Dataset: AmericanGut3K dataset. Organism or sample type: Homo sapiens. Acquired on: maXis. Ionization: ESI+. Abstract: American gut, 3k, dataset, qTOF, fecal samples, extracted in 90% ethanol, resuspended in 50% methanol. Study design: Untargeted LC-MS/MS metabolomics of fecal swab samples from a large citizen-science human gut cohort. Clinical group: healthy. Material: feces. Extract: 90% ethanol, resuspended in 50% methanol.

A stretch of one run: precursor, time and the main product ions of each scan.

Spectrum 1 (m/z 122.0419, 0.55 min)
93.0656 : 697
94.0729 : 999
95.0510 : 720
103.0553 : 511

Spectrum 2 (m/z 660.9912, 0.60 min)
228.9102 : 542
255.1167 : 742
316.8374 : 828
337.1996 : 713
374.9451 : 542
388.0203 : 628
416.0582 : 771
475.9446 : 685
507.0404 : 799
507.2140 : 571
530.1985 : 771
530.8738 : 542
540.7449 : 542
541.9993 : 571
546.1595 : 999
562.0736 : 600
564.9944 : 685
591.3976 : 685
597.9807 : 628
613.0793 : 600
617.4854 : 628
641.0137 : 885

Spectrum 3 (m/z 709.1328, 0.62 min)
86.0920 : 95
88.1121 : 155
125.0246 : 66
169.0202 : 63
212.9763 : 74
247.9407 : 55
248.9929 : 69
289.9453 : 63
290.9241 : 53
333.9467 : 55
351.9688 : 63
359.9253 : 53
455.9811 : 79
497.9897 : 53
510.4744 : 66
556.9077 : 55
558.0106 : 53
568.4727 : 53
579.9645 : 53
602.0082 : 84
622.0251 : 999
623.0365 : 87
631.4538 : 82
639.1201 : 63
664.9775 : 76
666.8696 : 58
701.0326 : 55
705.9958 : 314

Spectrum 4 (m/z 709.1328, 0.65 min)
88.1111 : 130
89.1142 : 42
138.9879 : 57
243.9398 : 41
246.9137 : 32
247.9302 : 51
248.9152 : 35
268.9222 : 36
269.9349 : 38
274.9328 : 39
309.9442 : 46
312.9288 : 39
315.9825 : 32
351.9704 : 78
373.9653 : 39
395.9908 : 45
421.8726 : 41
455.9886 : 59
483.7937 : 33
509.1888 : 35
509.9881 : 49
621.9529 : 48
622.0303 : 999
623.0264 : 152
626.7216 : 52
646.7299 : 36
685.9839 : 46
705.9719 : 48

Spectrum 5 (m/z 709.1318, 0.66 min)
88.1127 : 108
186.9622 : 50
191.9586 : 41
206.9674 : 56
219.9465 : 35
229.9255 : 41
266.8909 : 36
327.0354 : 35
347.9721 : 38
395.9690 : 40
413.9783 : 106
419.0038 : 46
457.9761 : 36
463.3740 : 53
535.9199 : 38
540.0097 : 88
557.9545 : 36
558.0195 : 38
559.2777 : 56
568.9819 : 44
583.1008 : 36
621.8316 : 65
621.9334 : 43
622.0269 : 999
623.0265 : 257
624.0244 : 44
670.5048 : 50
705.9709 : 88

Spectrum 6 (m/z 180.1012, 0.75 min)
95.9725 : 52
116.0555 : 57
118.0640 : 65
120.0627 : 65
134.0974 : 486
149.0581 : 43
155.9784 : 65
157.9789 : 57
180.1028 : 999

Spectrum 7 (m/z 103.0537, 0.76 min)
88.0214 : 88
95.0445 : 48
99.0218 : 68
103.0541 : 999

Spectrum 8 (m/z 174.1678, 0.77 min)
83.9278 : 152
86.0976 : 999
88.0759 : 106
122.0197 : 212
131.9260 : 146
132.0319 : 198
146.9908 : 218
154.8507 : 126
156.1421 : 913

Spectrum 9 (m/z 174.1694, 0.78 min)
86.0952 : 863
100.0759 : 145
103.1224 : 309
130.0706 : 218
149.9412 : 245
156.1413 : 999
174.1675 : 390

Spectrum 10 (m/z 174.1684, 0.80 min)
86.0970 : 999
101.0777 : 412
103.1199 : 500
116.0667 : 235
125.0003 : 500
143.9745 : 514
148.0792 : 338
153.9563 : 250
156.1340 : 264
174.1687 : 823

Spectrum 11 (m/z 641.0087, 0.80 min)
144.0403 : 139
258.9689 : 256
269.9109 : 139
284.0278 : 163
290.9336 : 147
296.9409 : 170
299.8859 : 163
307.9502 : 170
331.0056 : 240
363.0499 : 155
411.0305 : 248
415.9775 : 155
436.0328 : 225
444.4214 : 256
447.9620 : 139
455.9299 : 225
455.9873 : 147
457.1863 : 147
463.1689 : 186
479.9265 : 132
548.3589 : 147
550.3627 : 147
559.2174 : 178
562.0067 : 209
582.0310 : 302
586.7399 : 256
602.0210 : 999
609.1737 : 256

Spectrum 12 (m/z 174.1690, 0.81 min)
86.0955 : 771
87.0968 : 242
100.0744 : 220
103.1240 : 250
128.9502 : 213
149.9416 : 250
150.0116 : 316
150.9034 : 206
155.9723 : 184
156.1403 : 999
171.0567 : 257

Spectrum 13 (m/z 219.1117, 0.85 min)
87.0447 : 196
90.0391 : 185
90.0558 : 134
95.0499 : 175
130.0324 : 93
130.0550 : 93
136.9298 : 129
146.0701 : 160
174.9970 : 82
176.0670 : 134
201.1685 : 139
202.1526 : 345
211.0236 : 113
217.1031 : 999
219.1112 : 309

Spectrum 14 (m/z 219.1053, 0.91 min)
132.1026 : 179
157.1007 : 103
173.1303 : 179
184.0965 : 87
198.9827 : 103
209.0631 : 141
214.9417 : 130
217.1057 : 999

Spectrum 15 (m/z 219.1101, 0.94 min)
84.9583 : 106
126.0630 : 130
176.9901 : 111
189.0107 : 135
194.9395 : 97
194.9925 : 82
208.9806 : 92
217.0626 : 159
217.1058 : 999
219.1113 : 507

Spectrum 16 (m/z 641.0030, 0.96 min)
136.0800 : 411
168.0080 : 433
207.9512 : 289
313.1923 : 178
333.9565 : 200
373.9704 : 266
384.9757 : 189
391.9809 : 200
459.9894 : 266
505.8385 : 233
516.9935 : 200
540.0154 : 200
541.7847 : 178
558.0215 : 411
558.9778 : 266
559.0345 : 377
565.0450 : 255
565.7003 : 211
566.9045 : 255
570.4513 : 211
572.6664 : 289
582.0121 : 222
604.0488 : 289
614.2867 : 266
615.9684 : 344
639.2968 : 278
641.0001 : 999

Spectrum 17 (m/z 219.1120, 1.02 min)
90.0521 : 247
102.9681 : 364
149.0100 : 270
174.1145 : 294
194.9573 : 317
208.9387 : 212
209.0107 : 188
212.9900 : 282
217.1023 : 999

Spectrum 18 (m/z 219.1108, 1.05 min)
95.0872 : 159
128.9926 : 146
130.9642 : 121
154.9402 : 159
167.0649 : 191
172.1335 : 216
173.0319 : 178
176.9376 : 178
192.0502 : 121
212.9500 : 153
217.1040 : 999

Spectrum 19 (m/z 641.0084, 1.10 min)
270.9518 : 182
278.0245 : 174
285.8289 : 174
310.9364 : 230
310.9976 : 151
327.9988 : 190
331.9506 : 159
337.9447 : 198
351.0442 : 159
372.8918 : 166
373.9584 : 159
394.2508 : 285
454.7049 : 143
477.9813 : 151
482.8345 : 159
498.8529 : 222
503.1501 : 174
517.9996 : 198
559.3345 : 198
563.8932 : 214
568.9147 : 270
591.5603 : 198
593.2192 : 159
602.0115 : 428
602.7935 : 206
603.8303 : 143
633.0060 : 262
641.0053 : 999

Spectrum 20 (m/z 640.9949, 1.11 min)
189.0326 : 550
191.9538 : 202
223.8501 : 191
227.9677 : 505
266.9305 : 337
274.9279 : 202
292.9183 : 393
311.9440 : 191
315.2111 : 236
334.0150 : 202
384.9762 : 393
397.9634 : 213
437.0393 : 281
452.0757 : 191
512.8423 : 180
542.0018 : 314
543.0166 : 449
576.3298 : 213
581.9786 : 202
587.4359 : 247
602.0320 : 999
603.0290 : 247
603.0659 : 359
621.9893 : 213

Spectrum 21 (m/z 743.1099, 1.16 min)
122.0650 : 64
122.0943 : 266
227.9249 : 86
267.9331 : 64
269.1011 : 77
274.9335 : 77
328.9699 : 67
391.9077 : 90
401.3955 : 77
411.9711 : 64
429.7266 : 70
459.1411 : 67
518.0165 : 54
539.9921 : 51
579.5363 : 122
582.0343 : 74
602.0247 : 51
612.4426 : 61
618.9329 : 58
622.0316 : 999
623.0309 : 118
624.0173 : 61
681.7672 : 64
689.2127 : 51
705.9746 : 99
711.9841 : 70

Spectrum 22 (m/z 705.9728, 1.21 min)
245.9375 : 47
364.9761 : 81
373.9700 : 57
423.0149 : 68
426.9084 : 65
436.8095 : 65
442.7340 : 57
452.9208 : 57
495.9338 : 52
518.0031 : 65
569.8855 : 68
609.9358 : 68
617.8263 : 47
618.2191 : 81
622.0317 : 112
631.0435 : 68
638.8523 : 57
644.0020 : 999
645.0121 : 76
649.1895 : 47
649.2467 : 86
657.9720 : 70
661.8212 : 60
664.8146 : 78
667.1780 : 50
682.9698 : 60
686.9686 : 81
705.9806 : 201

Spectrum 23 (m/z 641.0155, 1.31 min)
186.9589 : 247
220.9883 : 305
263.9418 : 235
277.0884 : 282
307.0623 : 270
313.2171 : 188
313.9591 : 282
405.9504 : 470
409.1086 : 270
455.9799 : 294
499.0546 : 282
507.0479 : 329
536.3831 : 376
539.0179 : 200
540.0035 : 376
541.9848 : 258
582.0203 : 635
602.0399 : 999
603.0445 : 494
604.8715 : 223
622.0165 : 247

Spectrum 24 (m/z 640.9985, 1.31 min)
247.9279 : 175
268.9861 : 149
288.9959 : 113
292.9249 : 88
317.9896 : 139
417.0503 : 98
449.1797 : 165
478.0050 : 98
501.0788 : 108
524.9369 : 98
536.0341 : 88
539.6647 : 180
558.0135 : 103
563.0081 : 113
567.9101 : 98
582.0375 : 113
582.0742 : 82
602.0177 : 572
622.0186 : 180
634.0052 : 175
637.9602 : 175
640.9988 : 999

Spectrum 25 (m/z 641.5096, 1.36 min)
170.9171 : 228
292.0013 : 140
306.9236 : 169
309.8146 : 198
354.9211 : 220
374.9528 : 147
387.0570 : 206
391.9715 : 264
393.9594 : 176
400.9562 : 162
413.9777 : 213
469.9244 : 147
477.1011 : 191
517.1291 : 264
521.8507 : 184
540.0032 : 338
556.8015 : 154
582.0056 : 242
590.8658 : 132
601.9849 : 147
602.0294 : 999
603.0172 : 235
619.9304 : 206
636.1758 : 154
637.9897 : 169
639.5134 : 140
639.9720 : 169
641.5028 : 191

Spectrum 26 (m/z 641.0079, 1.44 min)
215.0511 : 377
216.9733 : 528
240.1615 : 848
268.9277 : 433
311.9492 : 471
321.9509 : 301
331.9457 : 377
339.2250 : 396
344.1176 : 433
373.9562 : 565
392.9782 : 433
393.9695 : 528
423.1267 : 377
455.9901 : 358
472.2701 : 320
473.4427 : 433
473.7856 : 339
490.9922 : 660
528.7724 : 471
538.0060 : 358
548.7590 : 622
549.1738 : 433
549.9175 : 433
562.0029 : 320
562.9911 : 377
570.9682 : 622
578.3025 : 641
602.0155 : 999

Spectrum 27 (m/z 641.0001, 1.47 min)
115.0439 : 133
135.0098 : 206
193.9589 : 140
243.9419 : 286
282.0515 : 233
291.0819 : 213
292.0254 : 186
311.0144 : 153
334.8906 : 146
350.9425 : 200
354.8961 : 146
396.9789 : 180
425.7806 : 193
441.0547 : 286
456.0010 : 253
456.9830 : 140
477.1344 : 153
482.7001 : 193
488.9722 : 140
551.9462 : 140
555.9354 : 153
559.1362 : 160
571.7014 : 127
602.0228 : 353
605.8942 : 160
608.6384 : 160
622.0172 : 166
641.0013 : 999

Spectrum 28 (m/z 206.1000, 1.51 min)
118.0158 : 46
118.0625 : 93
119.0637 : 63
132.0833 : 76
142.0616 : 35
144.0403 : 31
144.0842 : 130
146.0600 : 431
147.0651 : 58
149.1341 : 48
153.1260 : 38
153.9583 : 31
159.0898 : 76
160.0903 : 37
161.0991 : 41
166.0989 : 37
170.0572 : 51
180.9037 : 29
182.9826 : 34
188.0696 : 999
189.0759 : 152
199.9644 : 21

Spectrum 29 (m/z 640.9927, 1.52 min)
199.0669 : 913
262.9938 : 856
274.9184 : 799
287.9498 : 571
355.2254 : 514
366.8781 : 599
430.9152 : 799
463.9297 : 942
479.0603 : 514
484.7821 : 571
504.0562 : 457
517.9999 : 656
525.0231 : 485
545.1394 : 542
578.9122 : 485
584.7267 : 571
600.1038 : 457
602.0266 : 999
603.0256 : 628
604.4734 : 799

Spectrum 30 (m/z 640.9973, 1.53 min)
245.9248 : 275
246.9188 : 174
274.9355 : 339
290.0031 : 238
316.9348 : 202
351.9532 : 183
415.9763 : 174
436.2149 : 183
440.0412 : 211
475.7191 : 202
479.9638 : 211
485.5691 : 293
486.3121 : 247
510.9936 : 367
518.0109 : 156
520.0121 : 156
521.9957 : 174
538.0173 : 321
561.9775 : 174
563.1635 : 220
566.2369 : 202
581.9877 : 165
602.0225 : 458
618.1846 : 211
619.9720 : 192
622.0111 : 174
638.9929 : 238
640.9973 : 999
